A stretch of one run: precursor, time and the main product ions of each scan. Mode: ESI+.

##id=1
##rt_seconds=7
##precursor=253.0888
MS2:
253.0882 11
195.0348 100
152.9866 3
134.9791 5
116.9678 57
114.9520 2
88.9379 3
59.0625 34

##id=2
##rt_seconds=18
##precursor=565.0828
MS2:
442.8721 3
371.0380 100
328.9928 12
310.9885 4
268.9437 3
195.0269 30
116.9650 3

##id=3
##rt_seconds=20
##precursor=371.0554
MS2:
354.3430 42
354.1063 24
317.0412 34
317.0284 17
268.9395 21
268.2489 100
195.0304 67
142.0829 15
129.0539 15
116.9624 66
111.0407 3
103.0700 13
101.0561 10
71.0834 3
59.0581 6

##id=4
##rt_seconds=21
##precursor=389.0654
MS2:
380.7144 4
371.0564 10
336.0638 7
336.0446 4
301.1202 3
283.0510 37
230.0452 13
213.0917 2
195.0369 34
194.0658 2
177.0430 100
116.9677 9
88.0642 8
71.0383 7

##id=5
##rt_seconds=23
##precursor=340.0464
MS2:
323.1224 7
323.0996 22
323.0919 10
304.1298 14
280.0838 4
258.0176 13
257.9780 17
257.8545 41
242.0778 100
208.0244 19
183.0007 4
176.0648 39
176.0082 48
114.8970 20
112.8977 36
112.8882 6
98.9164 5

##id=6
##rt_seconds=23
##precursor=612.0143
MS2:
513.8668 52
513.7630 31
480.9254 47
415.8971 35
333.8975 43
332.8967 51
317.9247 34
316.9174 65
294.8698 72
292.8798 100
268.8371 37
234.9168 37
218.9427 52
194.0047 34
191.9772 30
136.9402 94
114.8928 48
112.8965 85

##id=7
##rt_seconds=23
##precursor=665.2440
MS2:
629.2191 54
604.9424 70
587.2170 43
566.7648 59
529.2191 43
500.8730 94
484.8857 42
466.7883 55
461.1606 50
318.9158 42
315.1314 54
315.1078 47
308.8541 50
292.8734 100
268.8287 66
220.9386 45
136.9389 47
112.8992 47

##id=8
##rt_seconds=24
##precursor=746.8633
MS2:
648.7579 78
648.5605 25
566.7562 60
566.7221 28
550.7806 73
508.7526 21
468.7640 31
450.8116 23
368.8131 21
320.7156 23
310.8458 32
296.8726 27
294.8737 100
292.8760 97
270.8242 58
268.8297 49
114.8940 35
112.8946 40

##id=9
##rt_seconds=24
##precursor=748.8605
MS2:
650.8231 35
650.7297 44
568.7474 45
552.7635 32
486.7250 28
470.7667 34
316.9182 33
296.8691 29
294.8732 100
292.8699 96
278.8989 30
272.8257 34
270.8288 47
268.8259 34
234.9163 36
136.9385 28
114.8937 41
112.8959 43

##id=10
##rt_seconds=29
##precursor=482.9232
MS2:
446.9167 34
444.9246 42
422.8860 100
400.8878 22
324.9091 71
318.9163 55
316.9273 27
302.9401 46
300.9400 56
236.9186 35
234.9215 54
220.9353 45
218.9476 27
212.8472 25
176.8749 56
160.9012 34
138.9368 59
136.9398 70

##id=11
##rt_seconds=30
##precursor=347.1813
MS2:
347.1777 100
329.0168 16
303.0323 51
303.0170 25
302.9710 14
287.1337 15
285.0476 13
285.0269 29
283.1090 13
259.0348 22
243.0060 24
241.0283 14
199.0124 12
196.0434 10
172.0085 16
166.9494 10
138.9784 16
116.1240 23

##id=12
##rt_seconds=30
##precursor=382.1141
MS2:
382.1189 36
346.0220 100
327.9966 8
319.1250 2
302.0307 16
300.0242 2
284.0245 8
284.0116 2
240.0282 5
214.0536 6
196.0470 3
180.0264 2
157.1024 2
154.0307 7
141.1002 4
140.9963 4
112.9992 2

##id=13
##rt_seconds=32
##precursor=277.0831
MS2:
249.2212 16
219.1761 21
217.0364 43
217.0198 20
217.0106 35
199.0322 25
159.0720 18
158.9970 15
158.1255 13
158.0095 68
157.0517 28
157.0276 41
157.0159 38
147.1143 17
125.0956 16
112.8943 35
98.9771 100
57.0744 14

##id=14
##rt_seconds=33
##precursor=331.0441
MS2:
331.0439 100
296.2320 4
287.0553 38
270.9473 28
269.0872 3
269.0463 26
251.0457 4
251.0302 8
243.0661 4
225.0556 19
207.0441 17
195.0485 6
183.0433 6
181.0628 11
140.0019 4
128.0009 3
126.0227 5
124.0114 6

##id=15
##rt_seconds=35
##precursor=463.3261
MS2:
463.3267 92
376.2583 100
302.1848 3
88.0761 10

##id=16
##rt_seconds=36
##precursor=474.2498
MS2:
474.2560 100
472.7291 3
457.3449 2
439.3374 1
432.2116 1
421.3287 2
414.2056 33
413.9680 2
402.9698 1
398.2411 1
387.1964 3
387.1601 1
376.2622 4
105.0684 1
88.0770 12
70.0652 1
60.0660 2
59.0630 12

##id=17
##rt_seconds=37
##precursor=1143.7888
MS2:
1143.7831 18
768.5339 73
751.5083 31
393.2851 100
376.2587 53

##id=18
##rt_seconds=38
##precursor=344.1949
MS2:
344.1947 73
327.2619 6
327.1988 8
327.0793 100
286.1382 53
285.2142 12
285.1960 9
250.9971 5
215.0256 26
201.0546 39
174.9928 9
153.0668 10
152.0592 14
151.0498 5
98.9840 11
91.0518 6
85.0304 19
59.0623 88

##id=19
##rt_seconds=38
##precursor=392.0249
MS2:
376.2564 39
375.2684 20
357.2814 8
339.2619 5
332.1843 5
332.0483 100
331.9631 5
331.0412 17
310.2323 8
288.0656 19
287.0485 6
283.2616 6
270.0431 16
269.0368 6
226.0449 4
225.0868 4
207.0414 5
149.0225 6

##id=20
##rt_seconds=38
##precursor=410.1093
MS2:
393.3025 3
377.2681 2
375.2885 12
357.2784 100
339.2667 7
321.2526 3
275.1951 3
261.1868 2
247.1661 2
229.1948 2
215.1801 4
201.1619 3
195.1381 2
181.1257 3
175.1476 2
149.1334 2
149.0222 3

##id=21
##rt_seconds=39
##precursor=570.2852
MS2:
570.2855 100
376.2531 3
376.1599 2
195.0355 89
116.9682 11

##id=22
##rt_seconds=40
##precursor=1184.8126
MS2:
1184.8260 13
809.5540 39
434.3113 100

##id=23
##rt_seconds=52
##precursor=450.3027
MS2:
450.3088 100
433.2155 4
433.1981 7
433.1517 25
415.3300 4
415.2423 5
409.1714 20
397.3124 7
394.1015 4
394.0859 5
393.1005 4
391.1568 6
338.0378 7
337.0291 4
308.2051 4
262.0099 5
195.0439 5
59.0639 12

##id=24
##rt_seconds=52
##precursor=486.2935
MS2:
486.2968 100
469.3511 2
469.2320 5
451.3724 3
451.3443 8
451.3350 5
433.3834 2
433.3599 5
405.3400 7
389.9839 5
387.2102 5
387.1855 16
359.0376 4
280.2375 3
175.0207 5
111.0892 3
105.0702 4
100.1138 24

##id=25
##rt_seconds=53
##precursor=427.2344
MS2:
427.2357 100
410.2143 3
262.9758 1
232.9876 4
59.0624 44

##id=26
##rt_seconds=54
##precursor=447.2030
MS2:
447.2066 100
430.2742 2
430.2069 2
411.3307 4
402.9350 2
401.3542 2
391.1642 3
391.1406 7
365.1417 3
353.1850 21
297.1284 4
253.0880 5
241.0649 4
195.0367 12
165.0303 12
147.1160 2
116.9686 3
59.0627 4

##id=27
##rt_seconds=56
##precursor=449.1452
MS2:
449.1471 100
431.3554 12
414.3008 12
393.0882 74
371.2646 4
337.0276 50
326.9273 6
254.9803 5
195.0349 5
163.0138 13
83.0487 3
59.0681 5

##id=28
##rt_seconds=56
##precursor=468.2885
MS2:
451.3674 13
451.3393 6
451.1696 23
451.1335 15
433.3226 11
433.3024 5
427.1665 5
427.1457 12
427.1306 20
415.3228 11
414.3517 16
397.3215 5
283.1725 18
184.0746 100
124.9998 10
100.1106 11
89.0564 6
71.0814 5

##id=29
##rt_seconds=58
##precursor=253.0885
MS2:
253.0900 12
195.0355 100
152.9895 3
134.9791 6
116.9679 50
114.9526 2
88.9364 3
59.0624 29

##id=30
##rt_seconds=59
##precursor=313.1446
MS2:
295.2332 12
295.1981 9
275.2160 9
205.0883 10
149.0240 100
91.0567 69
65.0389 6

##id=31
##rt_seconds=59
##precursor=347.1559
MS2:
347.1595 100
303.0262 2
287.0088 2
285.0210 17
259.0427 9
237.0855 9
226.9709 1
214.0488 7
198.1269 31
195.0333 18
181.1009 8
173.9923 1
172.0070 3
142.1067 3
118.0883 2
100.0984 3
91.0552 41
59.0619 8

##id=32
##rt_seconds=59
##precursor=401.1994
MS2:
401.1970 100
342.8793 1
342.1989 5
341.0967 8
340.9690 1
316.9448 1
300.1679 4
296.9529 9
289.0806 7
240.2351 2
240.1447 4
214.9583 5
195.0342 2
59.0623 38

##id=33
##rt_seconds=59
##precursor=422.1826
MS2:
422.1797 13
405.1607 86
377.2732 8
377.2528 3
376.2721 3
363.2408 3
349.0976 100
327.0479 4
293.0323 21
227.0418 3
175.0161 16
119.0288 3
85.0263 3
81.0717 2

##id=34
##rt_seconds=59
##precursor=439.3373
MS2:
439.3376 26
421.3316 100
404.2216 24
403.3453 49
385.3162 36
352.1757 23
319.0034 33
256.9711 78
245.1527 19
240.1600 19
240.1414 66
239.1539 28
214.9593 71
212.8961 18
183.1641 16
134.0874 28
59.0624 5

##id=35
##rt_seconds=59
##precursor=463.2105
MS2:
463.2118 100
376.2817 7
376.2643 10
376.2460 7
293.2324 2
195.0406 4
88.0767 3
59.0628 26

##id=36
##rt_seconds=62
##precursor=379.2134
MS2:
362.3148 9
362.2973 13
318.9707 12
318.9530 12
280.1033 11
280.0903 11
260.9561 7
258.9600 25
258.9423 22
256.9716 49
232.9590 10
217.0226 13
214.9511 100
195.0341 16
154.9330 14
149.0301 11
149.0226 17
73.0654 18

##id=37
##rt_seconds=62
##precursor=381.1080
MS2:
381.1103 100
364.2981 11
321.1403 27
321.0075 10
260.9586 17
240.9830 4
239.1331 9
238.9902 13
214.9934 4
200.9738 8
172.9425 6
149.0158 5
59.0698 3
59.0637 3

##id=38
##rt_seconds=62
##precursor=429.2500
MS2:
429.2534 100
411.3208 10
383.3261 16
371.3088 7
371.0615 7
368.9966 34
368.0133 11
331.0519 4
329.0239 11
311.0043 4
268.2795 4
268.2610 18
268.2506 4
195.0371 5
59.0633 38

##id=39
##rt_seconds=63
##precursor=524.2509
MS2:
507.2299 22
507.2113 3
489.3862 4
489.3472 3
451.1648 100
433.1416 2
421.2477 4
395.1343 2
395.1021 31
394.0937 5
387.1747 9
383.2509 5
377.0894 10
339.0316 4
331.1299 16
321.0422 2
315.9444 2
165.0311 8

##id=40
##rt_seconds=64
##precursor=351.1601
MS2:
295.0983 19
291.2404 11
277.0853 100
259.0800 37
233.0642 7
233.0503 14
232.9829 19
231.0869 25
231.0802 11
231.0670 7
228.9544 2
221.0587 9
203.0975 9
193.0663 74
189.1649 6
149.0287 8
133.0324 9

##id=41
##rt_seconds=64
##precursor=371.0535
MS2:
371.0575 15
315.1399 15
310.9927 2
268.2852 4
268.2603 13
259.0771 7
195.0342 6
184.8658 2
175.0135 7
116.9688 4
59.0631 100

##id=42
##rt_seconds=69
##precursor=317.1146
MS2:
317.1162 100
300.2852 1
300.2557 13
282.2491 25
264.2482 3
264.2321 3
256.9651 32
246.2321 6
196.9465 2
196.9227 12
156.1489 1
154.9282 2
133.1015 1
126.1406 1
105.0729 3
98.9774 5
59.0621 3
54.9920 2

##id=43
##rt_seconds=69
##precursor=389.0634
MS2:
389.0666 8
371.0569 22
195.0350 100
152.9880 2
134.9767 5
116.9679 26

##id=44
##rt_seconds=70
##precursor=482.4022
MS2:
482.4058 93
465.3600 50
447.3669 23
447.3407 34
429.3436 39
411.3251 13
405.1729 8
401.3436 18
387.3218 12
383.3224 14
331.2548 13
283.1774 43
279.2245 14
184.0716 100
177.1113 8
159.1070 9
135.1161 8
133.0849 10

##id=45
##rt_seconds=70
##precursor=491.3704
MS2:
473.4011 42
473.3796 42
432.2102 80
431.2082 40
431.1789 100
430.9694 20
425.2954 60
387.2385 57
371.2055 56
311.1823 51
273.2072 64
195.0337 61
184.0780 26

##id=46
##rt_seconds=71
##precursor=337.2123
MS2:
319.2315 4
279.0998 11
279.0891 20
277.2237 3
277.0076 3
216.9475 8
201.0458 5
174.9188 2
149.0248 3
59.0628 100

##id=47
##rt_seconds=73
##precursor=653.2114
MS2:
653.2198 100
593.3233 2
593.2950 12
593.2683 2
459.3171 6
451.1193 1
184.0725 2
59.0635 18

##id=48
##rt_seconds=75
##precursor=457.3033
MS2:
457.3019 100
440.2820 1
404.3261 1
399.2507 10
397.2222 1
397.0280 1
396.9893 2
337.2061 2
314.9924 1
314.9766 1
299.1673 2
199.0742 1
59.0628 34

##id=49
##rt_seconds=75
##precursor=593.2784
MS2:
593.2803 59
533.3506 2
533.2834 3
494.3131 2
399.2486 13
299.1627 2
195.0359 100
116.9687 11

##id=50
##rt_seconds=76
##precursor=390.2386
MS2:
390.2371 100
373.2690 2
372.0678 8
372.0467 7
355.2964 3
355.1745 2
349.0534 5
330.0110 1
306.1836 31
223.1040 2
222.1225 5
196.0387 37
195.0368 29
152.9897 2
117.9715 6
116.9666 16
100.1142 2
57.0714 7

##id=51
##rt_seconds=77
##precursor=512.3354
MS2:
512.3285 100
495.3985 11
495.3497 10
477.3931 30
476.3712 3
459.3801 16
441.3746 5
441.3553 4
431.4127 3
431.3787 4
423.3542 3
391.9737 6
327.2019 12
195.0300 4
184.0737 15
177.1100 3
104.1058 6
89.0589 4

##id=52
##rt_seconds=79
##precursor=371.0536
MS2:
371.0546 86
354.2303 30
329.0175 14
329.0016 29
310.9991 11
268.9599 16
250.9979 9
215.0861 27
195.0458 27
195.0310 34
165.0290 9
159.0193 100
147.1177 10
116.9701 57
83.0528 11
59.0684 9
59.0632 29
57.0768 11

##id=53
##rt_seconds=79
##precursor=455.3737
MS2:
455.3789 100
438.3430 6
419.3600 12
401.3738 18
401.3427 53
397.3154 18
395.3594 32
395.3290 6
391.3669 23
377.3367 23
374.9950 6
291.2543 15
261.1040 19
245.2303 9
149.0179 4
141.0968 31
100.1085 3
59.0653 20

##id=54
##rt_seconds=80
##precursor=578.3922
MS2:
578.3886 11
520.3397 100
502.3255 8
184.0742 17
104.1086 3

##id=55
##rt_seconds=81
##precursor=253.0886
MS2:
253.0900 9
195.0367 100
152.9895 3
134.9786 5
116.9685 62
114.9520 2
88.9376 2
59.0631 36

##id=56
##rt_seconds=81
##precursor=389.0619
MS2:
389.0643 6
371.0544 20
329.0067 3
195.0360 100
134.9781 4
116.9686 28

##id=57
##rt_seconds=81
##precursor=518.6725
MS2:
502.3235 84
483.3626 41
473.1999 31
311.2301 50
184.0785 76
184.0709 100
104.1078 48

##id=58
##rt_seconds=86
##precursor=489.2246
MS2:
489.2271 100
472.3347 7
436.3913 1
429.0333 1
429.0082 3
392.3522 3
295.1463 1
295.1250 2
237.0815 9
195.0353 8
133.0864 1
100.1107 1
59.0628 36

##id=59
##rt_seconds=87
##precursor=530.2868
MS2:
530.2853 100
518.3203 3
513.4188 5
479.1770 2
471.2496 4
389.2684 75
330.2763 7
317.2726 3
299.2679 3
281.2506 14
269.2238 4
245.2278 2
203.1750 5
135.1193 3
119.0876 2
109.1034 2
103.0393 4
100.1146 3

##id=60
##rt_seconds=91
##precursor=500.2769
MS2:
500.2759 100
483.3866 4
465.3822 3
457.2687 2
457.2312 58
439.2289 9
399.1759 2
377.2708 4
374.9674 5
337.2759 6
297.2504 3
195.0019 3
187.0814 2
186.0726 2
185.0799 2
184.0760 3
120.9683 2
59.0629 2

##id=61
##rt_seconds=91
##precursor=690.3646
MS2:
690.3737 21
673.2807 2
630.1947 30
518.3265 2
496.3402 100
478.3363 3
412.0504 2
411.0517 4
217.0193 3
184.0745 34

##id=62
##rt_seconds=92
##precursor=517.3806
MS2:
517.3846 100
515.7120 1
500.4040 1
499.3748 2
499.3588 1
482.3701 5
457.2436 1
456.1844 5
418.3347 2
403.3725 1
328.2808 1
323.1968 38
289.1745 1
238.9987 21
217.0175 8
199.1774 1
195.0335 2
116.9700 1

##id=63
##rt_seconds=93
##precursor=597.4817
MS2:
597.4830 100
580.1632 23
538.2257 4
537.1933 6
535.2916 19
524.1078 3
517.3504 12
498.3442 9
498.3219 3
498.2698 3
497.3550 5
496.3751 13
494.0949 6
481.2669 3
403.1914 6
195.0394 7
59.0703 4
59.0623 19

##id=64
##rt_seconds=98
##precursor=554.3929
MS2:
554.3934 11
496.3397 100
478.3293 9
184.0735 16
104.1078 4

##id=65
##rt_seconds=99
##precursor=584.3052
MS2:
584.3131 100
567.4550 4
549.4656 5
549.4381 2
525.2382 16
524.3239 4
497.3441 28
496.3582 3
496.3356 6
479.3275 3
421.2262 7
390.0724 2
372.0583 6
371.2274 7
196.0425 3
195.0328 7
184.0730 5
104.1094 5

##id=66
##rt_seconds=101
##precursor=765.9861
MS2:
765.9940 17
518.3216 100
459.2463 32
146.9831 3
104.1101 4

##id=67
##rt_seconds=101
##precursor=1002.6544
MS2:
1002.6586 100
999.4925 1
999.4388 3
992.6506 1
991.6871 34
991.6141 2
754.9732 2
599.4366 1
568.3595 2
534.3026 10
522.9228 1
518.3479 1
518.3161 7
497.3437 2
496.3419 18
478.3104 2
459.2508 3
184.0736 1

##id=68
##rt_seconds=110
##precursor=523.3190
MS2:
521.6881 5
505.3472 49
446.2729 2
340.2935 5
258.1111 3
185.0761 28
184.0736 100
125.0000 6
105.1103 6
104.1077 21
86.0974 4

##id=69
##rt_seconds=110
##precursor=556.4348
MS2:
539.4220 88
539.1200 13
521.4149 100
503.4087 33
498.3680 9
498.3454 66
497.3492 23
497.3127 6
415.2867 18
371.2238 8
357.0674 7
355.0714 9
279.2338 21
259.1918 15
223.1684 17
223.0654 13
184.0699 8
89.0612 7

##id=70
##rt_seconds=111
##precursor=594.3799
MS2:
577.4694 8
577.1332 4
576.4626 9
559.4762 10
559.4544 10
544.3377 5
535.2803 100
534.3281 11
534.2902 11
534.2725 12
522.3517 11
478.2513 13
431.1737 4
280.2416 4
279.2368 6
195.0330 4
184.0733 79
104.1093 10

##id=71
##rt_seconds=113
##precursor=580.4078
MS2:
580.4094 10
522.3567 100
504.3461 6
184.0736 11
104.1078 3

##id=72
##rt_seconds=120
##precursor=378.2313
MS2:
378.2346 20
361.1009 3
337.2087 7
320.2006 5
320.1902 4
319.1956 100
279.0926 27
256.9639 8
208.0979 2
184.1378 4
98.9796 2

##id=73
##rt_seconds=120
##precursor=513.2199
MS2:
513.2222 88
495.3638 6
495.3396 7
494.3405 4
492.3448 4
478.3859 3
457.1533 100
455.7231 3
453.3040 6
432.4019 5
319.1911 11
250.9868 5
232.9853 15
186.0784 9
185.0786 8
184.0726 19
105.1104 4
104.1088 5

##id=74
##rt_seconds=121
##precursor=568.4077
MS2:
568.4072 12
510.3563 100
492.3406 8
184.0737 14
104.1078 2

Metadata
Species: Homo sapiens
Time: about 3 weeks, before tenth ECT
Clinical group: treatment-resistant depression
Material: blood plasma
Treatment: electroconvulsive therapy
Method: QTOF positive mode
Dataset: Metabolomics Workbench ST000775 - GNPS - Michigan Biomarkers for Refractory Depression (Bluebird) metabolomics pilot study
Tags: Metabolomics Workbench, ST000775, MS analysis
